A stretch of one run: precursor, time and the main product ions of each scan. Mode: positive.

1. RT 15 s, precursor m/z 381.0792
peakList = [(126.0585, 41), (138.0691, 33), (185.0313, 40), (203.0439, 40), (245.0562, 34), (365.1033, 31), (381.0789, 1000)]

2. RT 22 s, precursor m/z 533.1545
peakList = [(182.0328, 211), (191.0382, 389), (200.0440, 268), (263.0586, 240), (272.0646, 405), (281.0704, 263), (321.0497, 185), (344.0852, 154), (353.0909, 400), (362.0963, 1000)]

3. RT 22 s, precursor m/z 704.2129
peakList = [(145.0497, 44), (163.0595, 125), (325.1127, 49), (353.0908, 45), (362.0966, 299), (365.1049, 1000), (366.1089, 61)]

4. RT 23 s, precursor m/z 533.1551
peakList = [(182.0341, 227), (191.0382, 373), (200.0435, 194), (263.0585, 282), (272.0651, 360), (281.0694, 241), (321.0488, 152), (353.0903, 410), (362.0960, 1000), (363.0987, 96)]

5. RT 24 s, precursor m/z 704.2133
peakList = [(145.0490, 47), (163.0596, 141), (325.1122, 59), (353.0911, 54), (362.0965, 364), (365.1051, 1000), (366.1075, 64)]

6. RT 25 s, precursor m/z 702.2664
peakList = [(145.0489, 147), (163.0597, 451), (272.0653, 88), (281.0703, 59), (325.1125, 179), (343.1242, 55), (353.0923, 162), (362.0966, 1000), (363.0976, 71), (365.1042, 95)]

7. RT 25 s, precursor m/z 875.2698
peakList = [(353.0914, 43), (362.0958, 1000), (363.0973, 83), (533.1539, 105), (533.6548, 43)]

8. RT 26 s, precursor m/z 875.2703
peakList = [(353.0923, 54), (362.0961, 1000), (363.0992, 76), (533.1553, 109)]

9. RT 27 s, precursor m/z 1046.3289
peakList = [(343.1207, 45), (362.0961, 1000), (363.0986, 100), (365.1042, 124), (533.1534, 426), (533.6560, 183), (534.1548, 76)]

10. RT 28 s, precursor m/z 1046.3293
peakList = [(163.0593, 56), (325.1146, 48), (362.0953, 1000), (363.0979, 76), (365.1035, 115), (533.1550, 390), (533.6550, 182), (534.1538, 69)]

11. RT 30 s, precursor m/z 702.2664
peakList = [(145.0488, 124), (163.0597, 368), (263.0597, 48), (272.0647, 89), (281.0712, 76), (325.1133, 158), (353.0907, 168), (362.0967, 1000), (363.0984, 68), (365.1056, 105)]

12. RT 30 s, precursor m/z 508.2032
peakList = [(120.0800, 1000), (121.0824, 97), (127.0370, 73), (131.0489, 74), (145.0483, 95), (149.0592, 41), (166.0864, 827), (167.0900, 59), (365.1038, 216)]

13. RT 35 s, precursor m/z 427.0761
peakList = [(158.9991, 104), (185.0104, 208), (189.0075, 118), (203.0213, 145), (207.0135, 101), (219.0186, 116), (237.0322, 158), (261.0275, 453), (279.0372, 1000), (297.0547, 111)]

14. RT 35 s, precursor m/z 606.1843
peakList = [(191.0400, 127), (263.0585, 197), (264.0655, 210), (272.0617, 105), (281.0730, 100), (337.0969, 102), (362.0940, 1000), (365.1018, 125), (406.1255, 99), (435.1255, 241)]

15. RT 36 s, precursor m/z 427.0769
peakList = [(158.9939, 240), (170.9964, 144), (189.0065, 164), (201.0077, 242), (207.0178, 201), (213.0078, 199), (219.0178, 196), (261.0278, 768), (279.0390, 1000), (297.0502, 145)]

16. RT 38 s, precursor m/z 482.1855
peakList = [(128.9848, 79), (140.0672, 1000), (189.0136, 167), (246.0188, 89), (255.0269, 94), (260.0341, 78), (261.0203, 92), (263.0588, 116), (272.0664, 83), (366.1065, 91)]

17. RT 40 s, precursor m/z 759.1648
peakList = [(261.0271, 185), (279.0413, 564), (321.0471, 687), (417.0489, 381), (419.0485, 219), (435.0571, 370), (437.0497, 156), (483.1041, 1000), (484.1037, 380), (603.1401, 510)]

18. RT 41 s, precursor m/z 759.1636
peakList = [(261.0276, 238), (279.0409, 236), (321.0473, 721), (322.0528, 100), (417.0467, 294), (418.0487, 104), (435.0594, 543), (436.0608, 99), (483.1003, 1000), (603.1498, 477)]

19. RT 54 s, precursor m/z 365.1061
peakList = [(113.0017, 75), (130.9880, 77), (153.9751, 77), (194.0079, 79), (209.9699, 82), (254.9313, 97), (295.8968, 108), (305.0834, 109), (321.2023, 95), (365.1072, 1000)]

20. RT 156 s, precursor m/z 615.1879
peakList = [(301.0722, 185), (337.1038, 1000), (338.1079, 207)]

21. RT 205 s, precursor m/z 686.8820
peakList = [(119.0801, 638), (183.1489, 717), (195.0766, 375), (211.1432, 471), (230.1138, 1000), (282.1817, 583), (365.2018, 385), (448.2313, 318), (572.3284, 561), (572.8350, 351)]

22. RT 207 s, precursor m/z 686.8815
peakList = [(119.0802, 684), (183.1486, 772), (195.0758, 592), (202.1196, 272), (211.1465, 529), (230.1133, 1000), (252.1105, 412), (282.1805, 378), (365.2025, 675), (448.2239, 302)]

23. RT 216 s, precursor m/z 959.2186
peakList = [(183.1501, 195), (189.1248, 62), (211.1459, 300), (212.1463, 84), (286.1757, 1000), (287.1789, 199), (385.2429, 58), (830.1368, 48), (858.3866, 62), (858.9097, 49)]

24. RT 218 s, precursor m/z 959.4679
peakList = [(143.1160, 58), (171.1147, 41), (183.1479, 137), (184.1554, 45), (211.1491, 121), (286.1754, 1000), (287.1755, 113), (385.2436, 64)]

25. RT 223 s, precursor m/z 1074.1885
peakList = [(183.1507, 93), (189.1238, 99), (211.1451, 163), (286.1767, 1000), (287.1783, 187), (385.2451, 163), (386.2485, 72), (940.1113, 129), (978.7805, 68), (979.1066, 67)]

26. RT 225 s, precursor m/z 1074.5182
peakList = [(86.0990, 44), (183.1486, 162), (189.0889, 56), (189.1220, 102), (211.1414, 151), (212.1532, 44), (286.1780, 1000), (287.1874, 75), (385.2391, 52), (939.7698, 51)]

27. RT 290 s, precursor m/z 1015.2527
peakList = [(136.0770, 238), (183.1473, 458), (226.1196, 1000), (323.1731, 299), (327.1625, 259), (354.1753, 354), (436.2564, 342), (511.2870, 325), (624.3666, 269), (952.5375, 213)]

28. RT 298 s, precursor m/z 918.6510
peakList = [(115.0854, 196), (129.1016, 201), (183.1480, 417), (211.1426, 591), (217.1339, 192), (226.1193, 1000), (245.1282, 196), (323.1713, 294), (436.2546, 258), (624.3719, 212)]

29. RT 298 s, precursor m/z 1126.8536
peakList = [(171.1509, 232), (183.1483, 441), (199.1432, 282), (211.1442, 312), (226.1190, 1000), (227.1217, 293), (282.1819, 227), (354.1696, 188), (436.2557, 401), (511.2827, 259)]

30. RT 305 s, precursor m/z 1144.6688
peakList = [(115.0860, 205), (169.0967, 195), (183.1483, 637), (198.1225, 299), (211.1436, 496), (226.1165, 1000), (268.1666, 258), (323.1725, 275), (436.2543, 332), (453.2452, 288)]

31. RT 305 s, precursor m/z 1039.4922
peakList = [(183.1480, 418), (197.1255, 154), (198.1265, 196), (211.1429, 428), (212.1432, 174), (217.1310, 194), (226.1178, 1000), (245.1255, 172), (260.1024, 193), (436.2535, 175)]

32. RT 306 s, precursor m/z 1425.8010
peakList = [(211.1450, 341), (226.1179, 1000), (323.1736, 245), (436.2584, 557), (437.2568, 270), (453.2500, 217), (598.3041, 229), (624.3719, 259), (640.3734, 220), (1059.6139, 192)]

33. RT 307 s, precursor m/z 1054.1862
peakList = [(169.1333, 217), (183.1500, 411), (198.1232, 236), (211.1441, 545), (226.1190, 1000), (268.1657, 200), (323.1683, 252), (354.1799, 265), (436.2518, 286), (624.3735, 267)]

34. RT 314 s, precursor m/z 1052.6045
peakList = [(169.1320, 231), (183.1490, 447), (197.1297, 246), (203.1197, 253), (211.1424, 637), (226.1183, 1000), (323.1700, 326), (354.1786, 297), (436.2561, 298), (624.3679, 264)]

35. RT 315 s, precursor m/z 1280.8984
peakList = [(129.1051, 211), (136.0752, 211), (211.1442, 274), (226.1169, 1000), (268.1674, 298), (282.1794, 267), (367.2402, 185), (410.2437, 291), (436.2501, 292), (511.2854, 318)]

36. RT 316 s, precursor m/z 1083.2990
peakList = [(183.1482, 510), (197.1303, 182), (198.1219, 210), (211.1438, 320), (226.1170, 1000), (323.1713, 256), (354.1805, 190), (408.2182, 239), (422.2336, 217), (436.2526, 278)]

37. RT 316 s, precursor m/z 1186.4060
peakList = [(169.0940, 213), (183.1479, 259), (197.1313, 264), (198.1244, 282), (211.1469, 304), (226.1158, 1000), (327.1671, 260), (339.2416, 223), (410.2379, 236), (453.2422, 249)]

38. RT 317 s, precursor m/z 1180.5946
peakList = [(183.1495, 549), (211.1428, 492), (226.1188, 1000), (268.1653, 427), (323.1727, 372), (410.2415, 446), (436.2586, 392), (453.2412, 350), (677.3913, 262), (911.4868, 258)]

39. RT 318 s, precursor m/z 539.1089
peakList = [(305.0144, 87), (347.9120, 77), (408.1141, 102), (410.9050, 68), (443.0757, 66), (450.0917, 73), (480.0924, 130), (482.0976, 98), (511.0993, 72), (539.1088, 1000)]

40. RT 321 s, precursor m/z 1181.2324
peakList = [(183.1513, 308), (205.1171, 271), (211.1443, 487), (226.1174, 1000), (227.1243, 275), (233.1291, 254), (323.1664, 285), (367.2321, 260), (436.2538, 545), (511.2867, 261)]

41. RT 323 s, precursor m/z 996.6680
peakList = [(115.0839, 297), (169.1343, 246), (183.1507, 439), (211.1438, 391), (226.1176, 1000), (340.1632, 240), (354.1747, 231), (453.2462, 227), (511.2930, 219), (648.4444, 207)]

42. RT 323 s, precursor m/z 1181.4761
peakList = [(115.0865, 203), (183.1471, 415), (198.1235, 203), (211.1452, 265), (226.1171, 1000), (282.1805, 199), (340.1597, 177), (410.2449, 231), (436.2503, 181), (453.2416, 237)]

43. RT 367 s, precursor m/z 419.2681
peakList = [(211.1019, 97), (229.1129, 215), (247.1206, 601), (265.1319, 1000), (266.1357, 85), (283.1424, 76)]

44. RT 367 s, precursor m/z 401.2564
peakList = [(211.1001, 102), (229.1111, 125), (230.1146, 55), (247.1213, 526), (247.1821, 44), (248.1207, 58), (265.1329, 1000), (266.1378, 77), (283.1401, 153)]

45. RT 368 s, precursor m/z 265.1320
peakList = [(123.0089, 37), (129.0255, 40), (165.0072, 49), (179.0781, 38), (211.1039, 270), (212.1033, 54), (229.1109, 297), (247.1195, 572), (248.1220, 129), (265.1309, 1000)]

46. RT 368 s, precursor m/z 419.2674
peakList = [(211.0993, 88), (229.1114, 82), (247.1216, 469), (265.0991, 51), (265.1306, 1000), (266.1378, 70), (283.1408, 165)]

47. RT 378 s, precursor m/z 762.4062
peakList = [(122.0595, 115), (188.0928, 80), (214.1570, 80), (220.0390, 220), (276.0579, 94), (516.3115, 1000), (517.3099, 255), (528.3027, 87), (546.3271, 110), (749.8141, 80)]

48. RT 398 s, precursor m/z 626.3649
peakList = [(122.0572, 66), (188.0928, 126), (220.0339, 64), (277.0709, 64), (443.1252, 64), (541.0016, 137), (542.3302, 260), (543.3205, 70), (623.0300, 1000), (624.0385, 377)]

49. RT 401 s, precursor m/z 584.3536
peakList = [(118.0697, 70), (136.0742, 1000), (137.0802, 73), (154.0848, 249), (172.0959, 350), (234.0547, 478), (290.0811, 327), (396.9841, 69), (530.3267, 616), (531.3265, 231)]

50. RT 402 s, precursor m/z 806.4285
peakList = [(140.0728, 146), (152.0739, 134), (220.0358, 187), (341.3024, 1000), (342.3138, 185), (542.3210, 163), (543.3214, 121), (560.3337, 899), (561.3395, 236), (806.4292, 154)]

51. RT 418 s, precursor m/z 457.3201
peakList = [(239.1319, 118), (257.1424, 227), (275.1531, 1000), (276.1565, 113), (293.1638, 415), (294.1664, 79), (311.1735, 76)]

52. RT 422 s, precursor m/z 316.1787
peakList = [(105.0334, 225), (149.0612, 150), (239.1285, 187), (257.1429, 171), (270.0867, 76), (275.1527, 1000), (276.1565, 104), (279.1507, 68), (293.1609, 406), (311.1725, 81)]

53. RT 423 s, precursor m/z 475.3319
peakList = [(239.1309, 173), (257.1407, 185), (275.1515, 1000), (293.1631, 664), (294.1647, 151), (312.1833, 51), (353.1890, 60), (378.1454, 56), (457.3245, 74), (473.3387, 56)]

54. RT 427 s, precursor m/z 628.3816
peakList = [(136.0750, 190), (154.0863, 158), (234.0524, 191), (308.0918, 166), (325.2345, 704), (326.2390, 168), (341.3048, 1000), (342.3088, 213), (556.3368, 234), (574.3542, 312)]

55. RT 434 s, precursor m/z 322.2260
peakList = [(112.9887, 53), (131.0014, 148), (149.0117, 249), (167.0213, 264), (185.0317, 59), (223.0466, 167), (267.1611, 247), (285.1731, 227), (303.1820, 1000), (304.1851, 205)]

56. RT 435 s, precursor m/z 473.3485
peakList = [(131.0020, 245), (167.0223, 360), (217.1268, 315), (223.0506, 294), (267.1633, 324), (285.1732, 341), (303.1838, 1000), (359.2056, 336), (377.2197, 297), (473.3442, 269)]

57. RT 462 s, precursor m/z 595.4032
peakList = [(317.1787, 696), (318.1825, 103), (335.1893, 1000), (336.1927, 191)]

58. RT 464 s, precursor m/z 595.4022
peakList = [(317.1779, 679), (318.1791, 152), (335.1884, 1000), (336.1907, 210)]

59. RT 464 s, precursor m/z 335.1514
peakList = [(131.0004, 190), (142.9970, 194), (165.0048, 137), (167.0042, 189), (171.0061, 153), (185.0116, 241), (186.9919, 120), (189.0051, 348), (317.1786, 1000), (318.1805, 207)]

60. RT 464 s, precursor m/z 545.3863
peakList = [(317.1778, 618), (318.1793, 163), (335.1893, 1000), (336.1925, 172), (337.1979, 45), (353.1991, 60)]

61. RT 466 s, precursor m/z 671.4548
peakList = [(317.1794, 564), (319.1931, 100), (335.1888, 1000), (336.1922, 267), (337.2041, 542), (338.2095, 126), (339.2194, 55), (355.2121, 95), (356.2288, 61), (671.4619, 49)]

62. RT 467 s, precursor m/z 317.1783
peakList = [(110.9752, 110), (149.0562, 260), (150.0615, 150), (155.0396, 87), (165.0049, 233), (189.0237, 85), (201.0737, 83), (248.1128, 89), (289.1992, 90), (317.1767, 1000)]

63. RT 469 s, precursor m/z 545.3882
peakList = [(317.1799, 665), (318.1832, 83), (335.1909, 1000), (336.1972, 210)]

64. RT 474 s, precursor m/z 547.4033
peakList = [(293.1789, 312), (294.1848, 53), (311.1903, 1000), (312.1959, 168), (313.1961, 56), (313.2205, 43), (329.2009, 863), (330.2052, 189)]

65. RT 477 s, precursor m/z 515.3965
peakList = [(167.0220, 283), (223.0498, 686), (231.1413, 471), (313.2080, 281), (313.2725, 280), (331.2168, 1000), (350.2614, 765), (350.7608, 300), (387.2430, 446), (405.2575, 297)]

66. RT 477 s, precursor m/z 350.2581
peakList = [(95.0870, 115), (130.9984, 139), (149.0127, 201), (167.0234, 295), (223.0470, 272), (295.1976, 211), (313.2020, 398), (313.2751, 312), (331.2154, 1000), (332.2251, 208)]

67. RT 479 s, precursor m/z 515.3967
peakList = [(167.0225, 324), (223.0476, 648), (231.1435, 638), (295.1933, 275), (313.2067, 308), (331.2157, 1000), (350.2576, 731), (350.7612, 297), (387.2415, 515), (405.2524, 335)]

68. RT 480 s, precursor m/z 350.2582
peakList = [(95.0868, 91), (131.0050, 130), (149.0097, 208), (167.0220, 212), (189.0059, 135), (295.1943, 196), (313.2062, 437), (313.2741, 157), (331.2172, 1000), (332.2226, 175)]

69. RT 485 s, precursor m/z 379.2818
peakList = [(142.9735, 80), (153.0138, 71), (155.0060, 139), (157.0263, 78), (184.9867, 83), (189.0032, 135), (229.0377, 81), (319.1996, 72), (337.1954, 121), (379.2833, 1000)]

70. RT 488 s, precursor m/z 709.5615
peakList = [(184.0719, 68), (353.2665, 409), (354.2700, 86), (379.2827, 1000), (380.2862, 224)]

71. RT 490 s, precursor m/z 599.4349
peakList = [(319.1953, 283), (320.1991, 55), (337.2057, 1000), (338.2088, 240), (339.2117, 43), (355.2150, 194), (356.2170, 50)]

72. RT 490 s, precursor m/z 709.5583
peakList = [(184.0730, 124), (189.0030, 42), (239.0555, 42), (337.1702, 133), (338.1721, 45), (339.1639, 64), (353.2661, 395), (354.2674, 40), (379.2816, 1000), (380.2844, 249)]

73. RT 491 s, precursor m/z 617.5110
peakList = [(189.0067, 331), (334.1674, 473), (335.1644, 984), (336.1692, 317), (337.1671, 1000), (339.1690, 193), (352.1746, 161), (353.1757, 331), (540.0038, 178), (617.5123, 859)]

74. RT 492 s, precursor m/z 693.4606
peakList = [(189.0046, 311), (211.0247, 120), (225.0422, 276), (239.0578, 206), (241.0541, 165), (335.1606, 114), (337.1023, 148), (337.1675, 1000), (338.1049, 108), (339.1647, 353)]

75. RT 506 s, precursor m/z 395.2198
peakList = [(134.9953, 256), (158.9956, 276), (170.9951, 362), (173.0089, 564), (174.9892, 1000), (176.9884, 228), (177.0102, 385), (185.0100, 298), (189.0055, 406), (195.0681, 224)]

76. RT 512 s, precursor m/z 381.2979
peakList = [(130.9992, 325), (170.9935, 489), (174.9907, 915), (176.9857, 245), (185.0107, 662), (189.0054, 1000), (191.0011, 369), (195.0673, 306), (199.0254, 427), (203.0211, 561)]

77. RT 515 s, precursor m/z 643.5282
peakList = [(133.0841, 40), (184.0745, 109), (330.8082, 45), (339.2926, 55), (361.2802, 105), (615.4282, 41), (641.4417, 58), (641.9323, 93), (642.0072, 55), (643.5300, 1000)]

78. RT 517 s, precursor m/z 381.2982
peakList = [(130.9996, 654), (149.0110, 352), (169.0167, 271), (170.9964, 330), (174.9899, 773), (181.0522, 300), (185.0109, 637), (189.0046, 1000), (199.0284, 362), (203.0212, 363)]

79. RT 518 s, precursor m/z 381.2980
peakList = [(157.0178, 384), (167.0354, 340), (170.9947, 557), (174.9884, 678), (185.0091, 560), (189.0054, 1000), (191.0031, 368), (199.0259, 449), (203.0215, 553), (381.2924, 483)]

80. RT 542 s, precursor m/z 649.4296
peakList = [(195.0967, 51), (211.0938, 81), (337.1039, 232), (338.1176, 45), (421.2227, 111), (439.3365, 75), (461.3259, 186), (477.3266, 191), (478.3170, 65), (649.4313, 1000)]

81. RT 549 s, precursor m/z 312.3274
peakList = [(88.0763, 66), (102.0917, 120), (105.0346, 81), (128.1018, 54), (149.0638, 107), (158.1525, 70), (187.1897, 72), (189.1093, 58), (220.8650, 59), (312.3278, 1000)]

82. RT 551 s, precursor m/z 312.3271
peakList = [(100.0734, 70), (106.0622, 60), (149.0587, 58), (159.1097, 58), (162.0871, 63), (200.2031, 61), (219.8724, 187), (253.1579, 58), (269.1311, 75), (312.3282, 1000)]

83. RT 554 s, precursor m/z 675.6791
peakList = [(114.0925, 76), (121.1020, 85), (135.1166, 150), (184.0741, 314), (303.3041, 201), (304.3090, 81), (321.3161, 440), (337.1068, 100), (338.3429, 1000), (339.3443, 199)]

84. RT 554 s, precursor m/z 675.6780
peakList = [(135.1192, 54), (142.1241, 56), (149.1308, 56), (184.0730, 537), (303.3053, 230), (321.3165, 303), (322.3201, 67), (337.1031, 127), (338.3424, 1000), (339.3472, 194)]

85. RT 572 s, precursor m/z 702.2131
peakList = [(184.0737, 941), (223.0652, 481), (225.0442, 246), (285.0114, 222), (299.0609, 554), (355.0714, 1000), (356.0705, 285), (359.0290, 374), (360.0288, 165), (429.0891, 222)]

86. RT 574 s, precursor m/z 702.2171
peakList = [(184.0737, 1000), (223.0640, 428), (281.0535, 179), (285.0119, 277), (299.0631, 637), (355.0701, 895), (356.0701, 300), (359.0303, 516), (360.0322, 207), (371.1039, 203)]

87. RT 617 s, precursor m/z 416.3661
peakList = [(123.0827, 52), (150.0678, 272), (151.0752, 1000), (152.0794, 141), (177.0911, 118), (191.1068, 217), (416.3671, 130)]

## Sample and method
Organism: Homo sapiens
Instrument: maXis
Clinical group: healthy
Extract: methanol-water (4:1)
Material: breast milk
Method: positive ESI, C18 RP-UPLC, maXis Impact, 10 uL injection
